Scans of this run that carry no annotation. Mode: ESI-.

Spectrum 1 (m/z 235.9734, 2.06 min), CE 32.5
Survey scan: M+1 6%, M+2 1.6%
191.9829 : 7 / 87.0294 : 3 / 70.8514 : 3 / 68.4327 : 3 / 59.0122 : 100 / 50.3953 : 3.

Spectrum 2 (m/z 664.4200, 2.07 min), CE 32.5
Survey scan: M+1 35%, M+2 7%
324.9575 : 4 / 255.2325 : 75 / 201.1125 : 68 / 187.0960 : 5 / 175.9066 : 3 / 168.0416 : 6 / 125.9114 : 3 / 125.0958 : 100 / 122.9835 : 5 / 97.0647 : 5 / 91.0695 : 3 / 78.9574 : 6 / 74.0386 : 3 / 55.0663 : 3.

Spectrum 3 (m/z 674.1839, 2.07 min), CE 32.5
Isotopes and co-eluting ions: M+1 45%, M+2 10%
602.1627 : 100 / 570.7887 : 19 / 570.1765 : 52 / 526.1769 : 20 / 511.1635 : 53 / 468.9477 : 18 / 187.8320 : 16 / 58.9678 : 15.

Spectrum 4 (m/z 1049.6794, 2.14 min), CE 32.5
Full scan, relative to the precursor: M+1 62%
480.3096 : 62 / 255.2328 : 100 / 224.0685 : 10 / 168.0422 : 2 / 78.9575 : 2.

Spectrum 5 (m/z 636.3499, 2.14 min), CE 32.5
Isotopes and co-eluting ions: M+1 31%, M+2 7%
335.1727 : 4 / 306.2340 : 4 / 283.2646 : 14 / 255.2333 : 6 / 243.3030 : 4 / 141.8904 : 4 / 141.0157 : 100 / 130.8644 : 4 / 113.0231 : 17 / 69.0331 : 7 / 59.0123 : 100.

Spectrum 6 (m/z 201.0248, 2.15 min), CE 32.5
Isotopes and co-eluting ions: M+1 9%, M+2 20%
201.0246 : 20 / 157.0340 : 7 / 87.0072 : 5 / 59.0123 : 100.

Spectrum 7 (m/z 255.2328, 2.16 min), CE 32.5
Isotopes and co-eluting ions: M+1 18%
255.2327 : 100 / 255.1906 : 1.

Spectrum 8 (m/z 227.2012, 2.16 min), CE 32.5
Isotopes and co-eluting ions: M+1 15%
227.2012 : 100 / 227.1650 : 4 / 227.1275 : 3 / 227.0925 : 3.

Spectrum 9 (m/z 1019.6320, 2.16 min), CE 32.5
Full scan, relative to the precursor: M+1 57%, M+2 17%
524.2983 : 16 / 437.2673 : 57 / 415.7551 : 3 / 171.0065 : 4 / 152.9947 : 100 / 126.0872 : 3 / 87.9474 : 3 / 78.9575 : 27.

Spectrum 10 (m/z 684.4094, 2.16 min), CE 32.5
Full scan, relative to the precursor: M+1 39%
637.3971 : 3 / 480.3093 : 5 / 433.1263 : 4 / 255.2335 : 32 / 168.0424 : 4 / 115.0386 : 100 / 78.9575 : 6 / 59.0123 : 23.

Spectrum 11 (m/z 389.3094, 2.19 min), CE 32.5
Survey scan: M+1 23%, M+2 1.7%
255.8872 : 2 / 59.0122 : 100.

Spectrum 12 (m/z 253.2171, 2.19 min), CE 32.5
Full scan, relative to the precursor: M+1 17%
253.2171 : 100 / 253.1625 : 1.

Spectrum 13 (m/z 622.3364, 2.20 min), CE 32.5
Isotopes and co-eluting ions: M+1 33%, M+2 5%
468.3023 : 3 / 449.7747 : 3 / 437.2692 : 18 / 419.2591 : 24 / 283.2643 : 100 / 251.0309 : 5 / 152.9947 : 61 / 115.0387 : 24 / 96.9681 : 4 / 78.9574 : 24 / 75.9139 : 2.

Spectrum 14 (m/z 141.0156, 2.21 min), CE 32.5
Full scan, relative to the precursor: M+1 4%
59.0123 : 100.

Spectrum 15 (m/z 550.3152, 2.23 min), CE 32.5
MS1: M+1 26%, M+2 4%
410.6646 : 7 / 394.2041 : 9 / 255.2326 : 50 / 196.0378 : 10 / 152.9947 : 10 / 115.0387 : 100 / 89.9208 : 6 / 78.9576 : 7 / 59.0124 : 32.

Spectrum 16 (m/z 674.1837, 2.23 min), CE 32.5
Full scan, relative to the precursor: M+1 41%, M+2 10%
602.1647 : 100 / 513.2053 : 21 / 511.1601 : 42 / 506.0594 : 22 / 463.9423 : 23 / 336.1335 : 20 / 300.3012 : 22 / 152.9944 : 19 / 125.9768 : 18.

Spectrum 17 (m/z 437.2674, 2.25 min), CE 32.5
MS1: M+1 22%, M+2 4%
400.0168 : 2 / 283.2645 : 3 / 152.9947 : 100 / 93.0173 : 2 / 78.9575 : 29 / 59.0122 : 5.

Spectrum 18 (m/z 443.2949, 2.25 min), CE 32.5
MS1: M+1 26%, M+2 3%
409.3073 : 44 / 385.3703 : 9 / 365.3180 : 48 / 308.2952 : 17 / 267.2692 : 10 / 241.2875 : 10 / 176.1643 : 9 / 143.0447 : 12 / 113.0708 : 100 / 100.0025 : 35 / 74.0231 : 54 / 57.9429 : 7.

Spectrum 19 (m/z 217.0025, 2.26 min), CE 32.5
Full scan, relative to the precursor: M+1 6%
217.0032 : 27 / 174.9916 : 39 / 142.1797 : 4 / 134.0016 : 4 / 96.8934 : 4 / 59.0123 : 100.

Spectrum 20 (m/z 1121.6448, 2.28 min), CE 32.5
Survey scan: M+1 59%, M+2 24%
800.5452 : 28 / 309.2055 : 20 / 306.0768 : 100 / 288.0667 : 22 / 283.2643 : 37 / 272.0889 : 37 / 254.0775 : 30 / 210.0879 : 30 / 209.1184 : 13 / 195.9728 : 11 / 179.0446 : 19 / 160.0062 : 28 / 143.0452 : 80 / 128.0341 : 59.

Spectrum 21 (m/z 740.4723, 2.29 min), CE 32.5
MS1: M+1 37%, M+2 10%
634.4069 : 6 / 259.2448 : 3 / 255.2325 : 40 / 233.7350 : 3 / 224.0685 : 4 / 185.1170 : 15 / 171.1016 : 100 / 168.0424 : 3 / 152.9047 : 3 / 83.9999 : 2 / 59.0122 : 9 / 58.0459 : 3 / 53.0806 : 3.

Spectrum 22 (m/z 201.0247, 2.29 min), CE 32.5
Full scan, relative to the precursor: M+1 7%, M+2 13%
201.0248 : 21 / 159.0139 : 4 / 157.0345 : 9 / 87.0073 : 6 / 59.0123 : 100.

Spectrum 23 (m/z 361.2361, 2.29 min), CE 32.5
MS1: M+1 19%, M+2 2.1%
361.2356 : 5 / 279.2328 : 100 / 260.8642 : 3 / 90.0873 : 2 / 59.0123 : 21 / 54.0240 : 2.

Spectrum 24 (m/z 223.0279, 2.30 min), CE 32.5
223.0280 : 100 / 91.5685 : 4 / 91.5636 : 3 / 80.2388 : 3 / 71.2387 : 3 / 59.7824 : 3 / 59.4496 : 3 / 59.0123 : 23 / 58.8572 : 2 / 52.6992 : 2 / 50.7584 : 2.

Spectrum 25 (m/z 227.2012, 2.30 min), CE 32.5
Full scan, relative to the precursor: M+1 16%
227.2012 : 100 / 183.7825 : 3 / 67.9369 : 2.

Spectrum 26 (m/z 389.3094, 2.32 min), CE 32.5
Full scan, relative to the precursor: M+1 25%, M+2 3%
345.2799 : 2 / 59.0123 : 100.

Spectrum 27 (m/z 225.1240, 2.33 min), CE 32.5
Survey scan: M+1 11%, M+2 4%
225.1243 : 100 / 191.9943 : 4 / 182.1177 : 39 / 136.0787 : 4 / 115.0749 : 4 / 87.0071 : 3 / 85.0030 : 5 / 51.9419 : 3.

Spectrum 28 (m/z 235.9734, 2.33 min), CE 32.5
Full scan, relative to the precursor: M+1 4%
208.9493 : 5 / 206.1353 : 3 / 191.9839 : 5 / 160.9600 : 3 / 132.0478 : 5 / 79.9380 : 4 / 76.9008 : 3 / 62.9221 : 3 / 59.0123 : 100.

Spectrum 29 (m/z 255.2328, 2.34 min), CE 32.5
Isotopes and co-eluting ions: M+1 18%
255.2328 : 100.

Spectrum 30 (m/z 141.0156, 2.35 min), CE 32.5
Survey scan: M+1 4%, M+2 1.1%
59.0123 : 100.

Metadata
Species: Homo sapiens
Mass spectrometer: Thermo Q Exactive Orbitrap
Study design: Untargeted lipidomics of whole blood from patients with maple syrup urine disease (MSUD), MSUD patients after liver transplantation, and healthy controls. The study asks how blood lipid profiles differ between these groups.
Material: whole blood
Clinical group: MSUD after liver transplant
Extract: methanol
Method: reversed-phase C18, negative mode
Sample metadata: sample source: Whole blood
Data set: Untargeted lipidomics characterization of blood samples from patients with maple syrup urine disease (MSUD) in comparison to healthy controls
